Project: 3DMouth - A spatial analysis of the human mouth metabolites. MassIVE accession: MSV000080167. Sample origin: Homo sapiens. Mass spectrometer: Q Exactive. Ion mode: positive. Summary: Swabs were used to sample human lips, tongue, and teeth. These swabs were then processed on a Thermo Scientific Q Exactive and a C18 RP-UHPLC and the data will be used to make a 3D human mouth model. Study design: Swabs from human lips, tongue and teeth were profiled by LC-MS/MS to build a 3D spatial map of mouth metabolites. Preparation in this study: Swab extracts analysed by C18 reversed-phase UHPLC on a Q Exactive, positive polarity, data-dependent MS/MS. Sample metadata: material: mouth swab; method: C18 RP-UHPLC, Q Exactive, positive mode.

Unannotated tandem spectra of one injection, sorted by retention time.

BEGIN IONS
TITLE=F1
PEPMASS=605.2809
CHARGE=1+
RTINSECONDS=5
80.9021 4
83.0504 9
111.0457 18
116.0739 4
155.0725 100
156.0749 8
173.0809 35
174.0864 6
217.1073 38
358.9801 6
605.2878 17
END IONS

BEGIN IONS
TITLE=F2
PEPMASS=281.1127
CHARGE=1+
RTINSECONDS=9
89.0603 31
107.0719 22
147.0571 7
149.0728 3
175.0504 14
193.0626 4
193.0974 23
194.1028 3
219.0764 100
220.0830 11
237.0867 33
238.0928 3
END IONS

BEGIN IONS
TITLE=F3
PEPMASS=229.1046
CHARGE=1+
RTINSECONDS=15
80.8896 2
84.9611 28
102.9717 8
111.0451 3
124.8532 2
128.9517 2
143.0202 2
144.9962 2
155.0722 4
164.9856 2
174.9014 5
192.9109 28
200.9184 15
210.9212 25
218.9323 8
229.1046 100
END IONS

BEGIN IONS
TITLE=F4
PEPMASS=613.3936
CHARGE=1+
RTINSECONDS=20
114.0916 28
158.1175 88
159.1210 6
289.2119 100
290.2151 15
END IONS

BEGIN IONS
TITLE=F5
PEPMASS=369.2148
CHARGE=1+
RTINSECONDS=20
114.0916 14
132.1019 2
158.1176 30
159.1210 3
176.1281 79
177.1316 6
194.0942 11
196.0912 3
202.1437 24
203.1473 3
238.1203 100
239.1236 13
240.1172 28
245.1859 3
289.2119 29
290.2150 4
369.2148 20
END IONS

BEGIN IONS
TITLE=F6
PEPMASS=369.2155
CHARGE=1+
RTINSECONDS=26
114.0915 17
132.1016 3
136.0620 6
153.1073 3
158.1176 33
159.1207 2
176.1281 81
177.1316 5
194.0939 10
196.0911 3
202.1437 25
238.1202 100
239.1238 13
240.1173 29
245.1856 5
289.2117 29
290.2161 5
369.2147 24
END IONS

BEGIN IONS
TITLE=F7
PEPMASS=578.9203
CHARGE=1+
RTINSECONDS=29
97.0298 9
135.0548 2
136.0618 100
137.0667 4
158.1195 8
164.0588 8
289.2120 12
290.2188 4
330.8534 11
348.8606 6
407.8527 4
423.0870 7
425.8643 3
464.8998 4
485.7533 2
531.2655 2
560.9247 11
561.9332 2
END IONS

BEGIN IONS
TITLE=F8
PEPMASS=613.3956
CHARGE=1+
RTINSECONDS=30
114.0916 22
158.1175 75
159.1210 7
231.0434 4
289.1674 3
289.2117 100
290.2152 14
355.0780 2
END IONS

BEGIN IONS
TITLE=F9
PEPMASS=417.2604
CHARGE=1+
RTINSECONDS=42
83.0505 4
101.0607 4
111.0453 5
114.0916 44
129.0555 4
155.0701 27
158.1176 100
159.1227 5
167.1228 84
173.0807 58
178.9115 4
192.0794 41
193.0819 4
209.1036 26
217.1096 7
243.0204 4
289.0446 6
289.2171 14
END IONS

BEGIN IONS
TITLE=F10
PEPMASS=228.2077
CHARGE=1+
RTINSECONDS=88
114.0916 100
115.0949 6
158.1196 2
197.0421 6
200.9186 3
218.9296 3
228.2103 15
END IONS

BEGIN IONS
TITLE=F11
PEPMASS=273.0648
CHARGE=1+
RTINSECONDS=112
100.9914 7
114.0917 3
119.0018 20
137.0121 9
145.0170 8
163.0277 100
164.0311 5
181.0382 28
255.0536 6
273.0643 96
END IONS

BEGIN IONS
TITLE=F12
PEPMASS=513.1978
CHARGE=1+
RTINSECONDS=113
151.0341 18
173.0184 6
173.0807 5
187.0080 3
213.0235 3
253.0547 4
257.0498 21
257.0987 11
258.0520 3
259.0752 13
279.0813 100
280.0847 13
385.0969 5
END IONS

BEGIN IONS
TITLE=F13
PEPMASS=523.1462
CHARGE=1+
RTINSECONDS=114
116.9634 2
160.9891 3
179.0000 27
271.0261 14
272.0294 2
288.0286 23
289.0363 100
290.0392 15
291.0379 5
306.0391 5
307.0447 3
END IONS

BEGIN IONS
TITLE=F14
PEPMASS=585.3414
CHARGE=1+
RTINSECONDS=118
102.0917 12
114.0916 42
123.0918 14
149.0728 8
151.0359 3
158.1176 100
159.1233 8
187.0096 3
193.0974 21
202.1085 4
219.0764 40
245.1900 7
273.0692 5
279.0816 14
331.1356 24
341.1607 47
342.1650 11
457.0326 2
END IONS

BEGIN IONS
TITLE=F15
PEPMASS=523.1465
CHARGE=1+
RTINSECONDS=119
160.9920 2
179.0000 23
257.0996 4
271.0259 13
272.0292 2
273.0637 3
288.0286 23
288.1680 3
289.0363 100
290.0394 15
291.0380 5
306.0396 6
307.0447 3
END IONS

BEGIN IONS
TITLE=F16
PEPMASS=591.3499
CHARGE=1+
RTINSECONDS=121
87.0453 6
114.0916 35
155.0705 12
158.1175 100
159.1231 11
173.0824 4
222.1622 2
261.1357 4
347.1768 10
591.3493 46
END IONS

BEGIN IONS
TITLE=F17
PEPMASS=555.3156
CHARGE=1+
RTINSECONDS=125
145.0735 13
189.0631 5
289.1519 100
290.1552 19
291.1353 2
END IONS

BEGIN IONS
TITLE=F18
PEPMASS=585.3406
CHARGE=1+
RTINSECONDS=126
114.0915 41
123.0918 12
149.0731 5
158.1175 100
159.1215 10
193.1001 17
219.0763 30
245.1891 5
321.1383 2
341.1604 47
342.1633 11
585.3380 44
END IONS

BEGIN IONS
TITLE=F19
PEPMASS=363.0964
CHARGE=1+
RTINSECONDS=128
86.0969 5
100.9924 2
114.0930 2
119.0031 5
137.0140 2
145.0190 5
163.0276 50
164.0334 2
181.0381 13
255.0538 6
273.0641 100
274.0679 15
291.0454 2
291.0747 35
292.0782 5
317.0904 20
318.0938 4
END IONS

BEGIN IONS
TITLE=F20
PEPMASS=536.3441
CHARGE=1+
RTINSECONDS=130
114.0916 36
115.0947 2
158.1175 100
159.1209 10
175.0499 2
219.0762 90
220.0795 13
245.1857 8
292.1651 40
293.1688 9
463.2538 3
536.3436 47
END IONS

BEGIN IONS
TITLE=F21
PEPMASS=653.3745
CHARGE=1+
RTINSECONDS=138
111.0443 2
114.0916 41
115.0951 3
155.0700 6
158.1176 100
159.1212 8
173.0812 4
175.0866 27
176.0903 3
193.0971 5
303.1352 3
409.1974 7
653.3751 35
END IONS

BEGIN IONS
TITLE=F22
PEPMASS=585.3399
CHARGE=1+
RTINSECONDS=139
114.0917 38
115.0949 2
123.0918 8
149.0710 8
158.1176 100
159.1210 9
193.0971 19
194.1006 2
219.0763 27
220.0802 3
245.1857 8
305.1469 59
341.1606 44
342.1633 11
585.3394 39
END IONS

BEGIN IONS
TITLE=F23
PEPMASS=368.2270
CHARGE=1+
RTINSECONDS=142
111.0444 17
114.0918 16
151.0866 60
152.0901 19
155.0704 31
156.0760 9
173.0810 27
177.0572 29
217.1070 100
218.1142 13
237.0949 10
239.0888 79
259.0796 10
275.0597 26
293.0705 37
347.1345 31
348.1316 47
349.1399 10
END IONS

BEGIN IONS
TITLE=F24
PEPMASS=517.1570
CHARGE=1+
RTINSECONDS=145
229.0382 2
273.0643 3
301.0592 100
302.0626 14
319.0696 35
320.0729 5
END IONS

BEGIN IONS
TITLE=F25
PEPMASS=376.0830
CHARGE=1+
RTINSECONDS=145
146.0412 9
155.0464 7
155.0702 6
179.0001 39
214.0672 17
236.0346 7
236.0803 100
244.0391 11
245.0468 6
266.0444 46
267.0509 16
271.0259 24
288.0286 24
289.0360 34
306.0391 12
332.0547 6
333.0623 9
376.0812 45
END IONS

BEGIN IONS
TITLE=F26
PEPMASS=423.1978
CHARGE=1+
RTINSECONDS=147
83.0868 1
114.0916 10
123.0918 2
207.1523 2
251.0797 2
259.0795 1
303.0943 3
324.1613 1
423.1993 100
END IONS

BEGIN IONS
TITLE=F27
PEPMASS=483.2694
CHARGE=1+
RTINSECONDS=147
83.0860 21
121.0761 2
123.0917 2
149.0709 13
167.0813 100
168.0849 10
193.0968 3
249.1594 12
250.1626 2
END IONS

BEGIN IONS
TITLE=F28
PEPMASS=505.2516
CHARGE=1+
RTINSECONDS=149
89.0603 2
145.0735 3
158.1174 4
239.0888 100
240.0921 12
289.1519 23
290.1550 4
291.0301 5
309.0408 13
END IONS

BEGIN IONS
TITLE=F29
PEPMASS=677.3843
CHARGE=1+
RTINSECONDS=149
111.0443 4
114.0916 39
115.0950 3
155.0701 32
156.0735 3
158.1175 100
159.1209 9
173.0809 7
217.1068 5
389.1798 3
433.2060 9
434.2102 2
677.3848 35
END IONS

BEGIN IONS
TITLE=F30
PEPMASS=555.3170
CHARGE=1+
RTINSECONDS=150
145.0736 14
189.0635 5
289.1519 100
290.1551 17
END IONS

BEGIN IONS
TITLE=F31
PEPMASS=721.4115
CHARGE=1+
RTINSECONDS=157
111.0442 5
114.0916 39
115.0949 2
155.0702 28
156.0735 2
158.1175 100
159.1209 9
173.0808 8
217.1068 5
389.1801 2
477.2327 4
721.4107 33
END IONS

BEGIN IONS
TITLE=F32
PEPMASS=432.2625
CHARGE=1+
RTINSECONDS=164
83.0496 5
95.0163 7
103.0757 100
104.0791 5
109.0319 5
111.0443 13
135.0472 9
147.0471 18
147.1015 26
155.0702 86
156.0737 5
173.0807 18
179.0732 10
191.0732 12
217.1069 14
235.0993 6
389.1801 7
397.2247 4
END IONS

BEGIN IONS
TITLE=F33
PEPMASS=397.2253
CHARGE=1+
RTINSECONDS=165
77.0068 3
89.0611 3
95.0174 16
103.0757 100
104.0790 5
109.0331 8
114.0919 4
121.0318 5
123.0918 12
135.0490 7
145.0696 3
147.0470 18
147.1016 13
165.0601 3
179.0757 3
191.0739 5
215.1205 2
233.1317 3
END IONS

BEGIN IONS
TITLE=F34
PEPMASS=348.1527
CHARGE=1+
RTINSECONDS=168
89.0602 5
114.0916 2
123.0919 2
133.0858 3
147.0500 2
155.0704 2
157.0836 3
173.0806 3
175.0450 16
188.0793 20
189.0827 2
214.0585 3
217.1069 6
232.0690 42
233.0726 5
331.1263 3
333.1544 3
348.1530 100
END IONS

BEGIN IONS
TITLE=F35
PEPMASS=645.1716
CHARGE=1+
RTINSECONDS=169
84.9600 3
100.9913 3
114.0916 2
119.0018 7
137.0121 4
145.0170 7
158.1175 4
163.0277 78
164.0311 4
181.0382 20
191.0226 99
192.0259 6
209.0332 19
365.0655 100
366.0688 19
367.0695 2
383.0758 19
384.0786 4
END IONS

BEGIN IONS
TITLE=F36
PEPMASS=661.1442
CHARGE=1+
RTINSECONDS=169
135.9453 8
163.0278 7
175.9767 15
179.0003 13
205.9872 32
206.9927 8
221.0006 37
239.0152 14
265.0266 7
266.0454 12
293.0212 7
335.0321 33
337.0442 7
353.0426 89
354.0453 17
381.0375 100
382.0516 38
400.0652 14
END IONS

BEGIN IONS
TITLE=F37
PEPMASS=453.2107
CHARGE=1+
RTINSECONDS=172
114.0904 1
145.0738 3
155.0703 1
158.1171 1
173.0813 1
193.0960 1
239.0887 14
287.1361 3
288.1383 1
293.1369 9
294.1403 2
305.1469 1
319.1162 3
331.1258 6
332.1294 1
337.1267 29
338.1300 6
453.2112 100
END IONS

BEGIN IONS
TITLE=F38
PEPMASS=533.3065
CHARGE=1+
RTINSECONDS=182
87.0445 4
89.0602 60
102.0918 8
103.0757 100
104.0791 5
107.0706 3
123.0919 3
133.0860 43
147.1016 39
148.1051 3
149.0709 12
175.0859 5
177.1121 14
193.0971 90
194.1005 12
385.2428 17
386.2468 4
533.3064 28
END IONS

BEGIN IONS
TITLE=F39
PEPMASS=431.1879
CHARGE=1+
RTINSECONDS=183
83.0497 2
103.0757 2
111.0443 6
123.0918 22
127.0755 2
129.0548 2
149.0709 16
155.0702 42
167.0814 11
173.0808 9
207.1126 4
217.1069 7
297.1344 4
315.1447 4
345.1526 2
355.1758 3
389.1806 4
431.1884 100
END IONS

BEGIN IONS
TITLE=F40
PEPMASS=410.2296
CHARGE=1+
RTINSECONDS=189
111.0443 9
114.0917 9
149.0709 13
155.0703 74
156.0735 6
173.0810 10
193.0971 13
217.1072 10
231.1131 7
241.0966 9
259.1076 25
277.1589 10
302.0450 14
303.1347 8
321.1444 13
347.1601 8
365.1705 100
366.1736 29
END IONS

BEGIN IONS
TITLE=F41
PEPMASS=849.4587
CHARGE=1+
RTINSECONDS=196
111.0445 5
114.0916 39
115.0949 3
155.0702 28
156.0734 2
158.1176 100
159.1212 8
173.0808 13
217.1071 8
436.2313 4
605.2792 4
849.4581 37
END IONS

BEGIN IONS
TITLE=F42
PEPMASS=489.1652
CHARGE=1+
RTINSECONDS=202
145.0169 6
163.0276 26
181.0382 5
207.0540 4
251.0799 100
252.0831 10
255.0534 8
273.0641 39
274.0676 5
291.0746 10
317.0903 5
361.1165 36
362.1200 6
489.1649 97
END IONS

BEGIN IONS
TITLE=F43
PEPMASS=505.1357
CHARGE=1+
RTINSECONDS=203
116.9634 6
123.0917 9
167.1178 7
179.0000 63
245.0104 12
245.0469 23
267.0522 34
271.0260 65
272.0288 10
288.0286 45
289.0360 79
290.0388 13
306.0390 9
315.0524 17
355.0833 10
377.0889 100
378.0917 22
505.1361 97
END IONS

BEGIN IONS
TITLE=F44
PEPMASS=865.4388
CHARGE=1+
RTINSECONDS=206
83.0862 4
123.0918 76
124.0953 5
149.0708 11
167.0815 47
168.0849 4
205.1727 2
297.1380 2
315.0926 3
315.1448 100
316.1476 21
397.2232 31
398.2267 9
415.2344 4
END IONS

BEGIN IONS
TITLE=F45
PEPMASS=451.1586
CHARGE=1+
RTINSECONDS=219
83.0497 1
101.0601 1
111.0443 6
114.0916 14
129.0548 2
155.0702 22
156.0736 1
173.0808 18
177.1272 1
217.1069 18
218.1103 2
219.0762 12
237.0870 2
261.1331 4
407.1685 2
433.2068 4
434.2097 1
451.1587 100
END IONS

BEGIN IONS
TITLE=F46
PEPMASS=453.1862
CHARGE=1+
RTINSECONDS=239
83.0497 6
111.0443 14
129.0547 6
155.0702 57
156.0735 6
173.0808 34
175.0501 8
217.1069 28
218.1103 5
219.0763 100
220.0796 14
237.0868 12
261.1330 18
263.1023 5
281.1132 7
325.1392 5
435.1716 4
453.1844 9
END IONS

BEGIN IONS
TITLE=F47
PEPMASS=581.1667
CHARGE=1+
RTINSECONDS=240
145.0167 3
155.0701 11
163.0277 20
173.0810 3
181.0382 6
207.0540 4
217.1073 4
251.0800 100
252.0834 11
255.0536 7
259.1075 7
273.0643 24
274.0677 3
291.0748 5
317.0902 5
361.1168 65
362.1203 12
581.1669 20
END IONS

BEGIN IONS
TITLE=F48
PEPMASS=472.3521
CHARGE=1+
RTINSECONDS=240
83.0861 3
87.0446 5
89.0602 54
103.0758 100
104.0791 5
117.0913 3
132.0551 2
133.0860 35
134.0893 2
147.1015 29
148.1051 2
149.0710 2
155.0703 2
165.1121 2
177.1121 9
219.0767 3
297.1906 27
298.1943 5
END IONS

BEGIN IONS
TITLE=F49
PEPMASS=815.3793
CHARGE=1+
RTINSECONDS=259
111.0443 18
129.0546 6
149.0709 22
155.0702 100
156.0736 8
173.0808 53
175.0867 7
193.0972 29
213.1019 13
217.1069 58
259.1075 35
260.1108 7
261.1334 9
365.1703 30
389.1803 13
433.2065 28
581.2703 9
649.3051 7
END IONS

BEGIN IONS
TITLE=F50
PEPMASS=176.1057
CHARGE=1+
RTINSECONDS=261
81.0453 3
82.0532 66
83.0565 3
83.0610 3
93.0451 5
94.0531 15
95.0609 30
96.0691 4
108.0685 15
119.0493 4
120.0558 9
134.0713 38
135.0792 80
136.0825 6
149.0947 3
153.0897 5
161.0822 15
176.1056 100
END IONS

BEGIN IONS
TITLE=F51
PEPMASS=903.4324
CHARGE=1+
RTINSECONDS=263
83.0497 6
111.0443 19
129.0547 5
149.0709 21
155.0701 100
156.0735 9
173.0808 30
175.0503 6
175.0866 6
193.0970 23
213.1020 13
217.1069 39
259.1075 29
261.1331 10
365.1702 15
433.2065 21
581.2704 6
649.3055 10
END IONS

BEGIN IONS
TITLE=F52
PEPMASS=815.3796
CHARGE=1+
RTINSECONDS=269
111.0443 23
129.0547 7
149.0709 20
155.0702 100
156.0734 9
173.0808 52
193.0972 27
213.1020 10
217.1069 52
231.1128 8
259.1075 41
260.1109 7
261.1333 8
303.1339 7
365.1704 29
389.1805 10
433.2067 26
581.2699 9
END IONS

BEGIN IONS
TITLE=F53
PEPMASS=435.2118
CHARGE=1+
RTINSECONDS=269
83.0497 9
111.0443 17
112.0476 6
127.0754 5
128.0788 3
129.0547 6
155.0702 100
156.0736 61
157.0752 13
173.0807 21
174.0841 13
175.0862 3
217.1068 13
218.1102 12
219.1122 4
390.1836 10
391.1855 5
435.2120 23
END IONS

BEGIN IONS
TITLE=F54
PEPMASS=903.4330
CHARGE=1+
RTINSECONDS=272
83.0497 6
111.0443 18
129.0546 6
149.0709 16
155.0702 100
156.0734 9
173.0808 31
193.0971 22
213.1019 7
217.1069 38
231.1125 7
259.1075 33
261.1330 10
303.1333 5
365.1703 18
433.2064 20
581.2704 6
649.3058 11
END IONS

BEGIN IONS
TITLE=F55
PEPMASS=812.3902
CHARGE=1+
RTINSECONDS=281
111.0443 20
129.0546 6
155.0701 100
156.0735 8
173.0807 68
174.0842 6
217.1068 56
218.1102 6
259.1071 6
261.1326 5
345.1538 6
389.1800 22
433.2063 36
434.2100 8
561.2540 6
605.2804 6
649.3057 11
797.3683 9
END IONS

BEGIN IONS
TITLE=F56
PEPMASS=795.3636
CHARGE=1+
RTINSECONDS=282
83.0497 5
111.0443 19
129.0547 6
155.0702 100
156.0735 8
173.0808 62
174.0841 6
199.0963 4
217.1069 49
218.1101 5
259.1073 5
261.1329 5
345.1539 4
389.1802 16
433.2065 25
434.2096 6
605.2798 4
649.3060 7
END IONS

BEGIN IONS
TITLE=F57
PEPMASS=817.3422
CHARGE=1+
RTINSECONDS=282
103.0759 2
111.0456 2
155.0702 6
173.0833 2
193.0993 1
217.1069 2
219.0792 1
235.1048 1
257.0909 1
259.0812 1
259.1102 1
385.1510 1
455.1974 1
473.2029 1
601.2599 1
671.2990 1
689.3127 2
817.3453 100
END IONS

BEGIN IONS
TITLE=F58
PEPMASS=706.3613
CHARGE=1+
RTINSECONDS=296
83.0497 5
84.0449 11
111.0443 15
129.0546 4
155.0702 100
156.0735 14
173.0808 29
174.0839 4
217.1069 36
218.1103 6
261.1332 4
389.1803 7
433.2058 5
605.2798 7
606.2843 4
649.3060 32
650.3094 22
651.3126 6
END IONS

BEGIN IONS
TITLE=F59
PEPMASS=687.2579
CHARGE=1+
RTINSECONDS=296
83.0497 2
85.0774 2
110.0602 1
111.0443 6
127.0771 1
129.0549 1
155.0702 28
156.0741 1
171.0653 1
173.0807 6
194.0811 2
217.1067 6
300.1439 2
344.1363 2
472.2181 1
605.2803 2
644.2885 1
687.2620 100
END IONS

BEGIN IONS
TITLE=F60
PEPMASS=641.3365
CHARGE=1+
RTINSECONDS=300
89.0602 1
103.0758 1
111.0455 1
114.0928 1
149.0728 1
155.0723 2
173.0834 1
217.1104 1
433.2432 2
641.3356 100
END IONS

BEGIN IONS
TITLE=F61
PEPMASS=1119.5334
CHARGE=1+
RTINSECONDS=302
83.0497 7
111.0443 17
129.0547 6
149.0709 12
155.0702 100
156.0735 9
173.0808 28
193.0971 18
213.1021 8
217.1069 32
231.1127 7
259.1075 33
261.1333 10
303.1335 7
365.1703 14
389.1805 5
433.2066 16
649.3062 8
END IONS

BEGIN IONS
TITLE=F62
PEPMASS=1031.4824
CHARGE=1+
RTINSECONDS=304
83.0500 4
111.0442 18
129.0556 4
149.0708 14
155.0702 100
156.0756 9
173.0808 40
175.0882 4
193.0973 19
217.1071 37
218.1134 5
241.0985 6
259.1076 28
365.1705 19
389.1872 9
433.2049 17
475.2155 4
649.3160 9
END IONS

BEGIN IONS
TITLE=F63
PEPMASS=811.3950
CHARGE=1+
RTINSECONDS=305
83.0497 5
101.0601 54
111.0456 14
127.0754 4
129.0548 5
149.0709 4
155.0702 100
156.0736 9
173.0808 25
217.1068 35
218.1105 4
261.1335 7
317.1593 9
389.1806 5
433.2071 21
434.2095 6
533.2604 4
649.3068 6
END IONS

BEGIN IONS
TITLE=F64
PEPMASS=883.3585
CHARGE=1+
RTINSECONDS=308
111.0457 3
155.0703 16
156.0756 1
173.0808 6
217.1067 5
389.1793 2
433.2059 4
434.2192 1
475.2123 1
561.2547 2
647.2591 1
649.3176 1
650.3232 1
709.3146 2
710.3320 1
717.2969 1
735.2925 2
883.3573 100
END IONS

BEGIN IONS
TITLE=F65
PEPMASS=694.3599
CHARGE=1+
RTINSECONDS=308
83.0497 7
111.0444 18
127.0756 4
129.0548 7
155.0702 100
156.0735 14
173.0808 29
199.0963 5
217.1069 30
218.1103 5
261.1330 7
389.1808 5
401.1803 5
433.2069 7
605.2815 4
649.3062 18
650.3094 6
694.3529 6
END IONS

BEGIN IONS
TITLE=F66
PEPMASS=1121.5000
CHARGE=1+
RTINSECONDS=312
155.0708 3
156.0753 1
173.0825 1
217.1104 1
473.2056 2
526.7247 1
601.2488 1
602.2558 1
689.3147 1
905.4214 1
1121.4980 100
END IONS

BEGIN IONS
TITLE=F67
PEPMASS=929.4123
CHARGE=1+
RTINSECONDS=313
83.0497 6
107.0705 4
111.0443 18
155.0702 100
156.0736 8
173.0808 30
217.1069 41
218.1103 4
219.0762 44
220.0796 5
261.1330 8
263.1023 4
281.1129 6
325.1391 5
389.1800 7
433.2065 18
435.1739 5
649.3059 8
END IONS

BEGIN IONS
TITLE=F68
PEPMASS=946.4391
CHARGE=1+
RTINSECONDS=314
83.0497 5
111.0443 16
155.0702 100
156.0736 8
173.0809 32
217.1070 41
219.0763 44
261.1331 10
263.1024 5
281.1129 8
325.1391 5
389.1805 7
433.2067 22
434.2095 5
435.1741 6
649.3062 10
929.4124 9
930.4165 6
END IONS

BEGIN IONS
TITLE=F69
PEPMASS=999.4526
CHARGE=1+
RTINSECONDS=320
83.0497 9
111.0443 41
129.0547 17
149.0708 16
155.0702 100
173.0808 48
175.0504 9
185.0808 14
193.0971 25
213.1054 14
217.1069 38
229.1063 8
231.1165 11
259.1077 41
303.1393 8
365.1700 23
401.1808 33
433.2061 12
END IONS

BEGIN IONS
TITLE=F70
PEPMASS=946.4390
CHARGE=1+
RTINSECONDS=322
83.0496 5
107.0705 5
111.0443 18
155.0701 100
156.0735 8
173.0807 30
217.1068 43
219.0762 46
220.0794 6
261.1329 10
281.1126 9
325.1390 7
389.1801 7
433.2064 22
434.2097 5
435.1739 6
649.3058 10
929.4111 7
END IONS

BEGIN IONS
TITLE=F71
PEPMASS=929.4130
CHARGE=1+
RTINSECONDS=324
83.0497 6
107.0706 5
111.0444 19
155.0702 100
156.0736 8
173.0809 29
217.1070 38
219.0763 44
220.0796 5
261.1331 8
263.1026 4
281.1129 7
325.1391 7
389.1803 7
433.2066 18
434.2097 4
435.1746 6
649.3059 8
END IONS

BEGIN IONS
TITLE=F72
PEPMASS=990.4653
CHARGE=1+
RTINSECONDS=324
111.0456 15
129.0549 5
155.0702 100
156.0736 9
173.0809 29
217.1070 40
219.0763 42
261.1328 12
281.1128 10
325.1387 7
389.1806 7
433.2067 23
434.2110 6
435.1845 7
526.2125 10
526.7134 6
649.3068 12
929.4097 8
END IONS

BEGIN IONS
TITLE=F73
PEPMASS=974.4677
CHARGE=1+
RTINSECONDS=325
111.0444 19
129.0547 5
155.0703 100
156.0738 10
173.0810 33
217.1070 46
219.0763 45
220.0798 6
261.1335 13
281.1131 10
325.1394 7
389.1803 8
433.2069 27
434.2109 6
435.1751 8
649.3077 12
929.4171 11
930.4142 6
END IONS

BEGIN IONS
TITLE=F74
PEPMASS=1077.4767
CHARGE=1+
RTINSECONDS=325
111.0443 21
149.0709 31
155.0702 100
156.0735 8
173.0808 28
175.0504 7
175.0868 8
193.0971 26
213.1020 10
217.1069 32
219.0762 35
259.1075 33
261.1331 7
303.1334 8
323.1135 7
365.1703 19
433.2066 12
581.2704 7
END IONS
